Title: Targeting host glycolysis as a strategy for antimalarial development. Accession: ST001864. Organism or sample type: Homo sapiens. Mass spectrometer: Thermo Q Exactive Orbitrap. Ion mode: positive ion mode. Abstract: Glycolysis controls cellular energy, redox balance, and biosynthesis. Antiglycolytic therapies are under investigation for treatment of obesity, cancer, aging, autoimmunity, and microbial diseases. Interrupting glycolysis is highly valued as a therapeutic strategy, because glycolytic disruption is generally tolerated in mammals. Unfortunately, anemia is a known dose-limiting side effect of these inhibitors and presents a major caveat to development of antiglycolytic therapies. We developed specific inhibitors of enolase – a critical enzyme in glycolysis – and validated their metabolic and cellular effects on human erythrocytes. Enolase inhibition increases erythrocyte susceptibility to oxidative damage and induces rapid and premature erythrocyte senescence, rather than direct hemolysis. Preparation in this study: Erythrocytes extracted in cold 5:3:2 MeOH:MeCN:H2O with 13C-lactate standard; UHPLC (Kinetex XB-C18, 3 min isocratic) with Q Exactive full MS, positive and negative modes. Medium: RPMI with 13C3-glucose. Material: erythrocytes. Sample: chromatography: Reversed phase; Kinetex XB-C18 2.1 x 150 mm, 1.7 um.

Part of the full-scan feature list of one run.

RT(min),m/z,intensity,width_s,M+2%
2.81,239.936,6.2e4,6,-
2.82,177.958,2.8e5,22,-
2.82,215.912,2.6e5,19,-
2.82,187.917,1.3e5,19,-
2.82,291.907,9.5e4,15,-
2.82,238.952,8.9e4,19,-
2.82,150.014,8.8e4,45,-
2.82,252.944,8.1e4,22,-
2.82,105.037,7.8e4,20,-
2.82,233.922,7.7e4,15,-
2.82,164.071,5.5e4,6,-
2.83,213.941,2.6e5,21,-
2.83,136.931,1.3e5,19,-
2.83,198.909,8.6e4,17,-
2.83,149.045,7.5e4,15,-
2.83,185.901,7.4e4,8,-
2.85,352.117,9.6e4,6,-
2.85,275.935,7.3e4,11,-
2.85,290.899,6.8e4,7,-
2.86,236.957,2.3e5,21,-
2.86,218.984,1.8e5,22,-
2.86,122.547,8.7e4,8,-
2.86,82.538,7.1e4,4,-
2.88,116.002,6.3e4,3,-
2.88,217.003,5.4e4,4,-
2.89,355.855,9.4e4,24,-
2.89,108.518,6.9e4,3,-
2.90,162.949,6.5e4,7,-
2.90,101.097,6.2e4,7,-
2.91,245.078,8.9e4,49,-
2.92,180.984,5.8e4,3,-
2.93,186.076,6.6e4,4,-
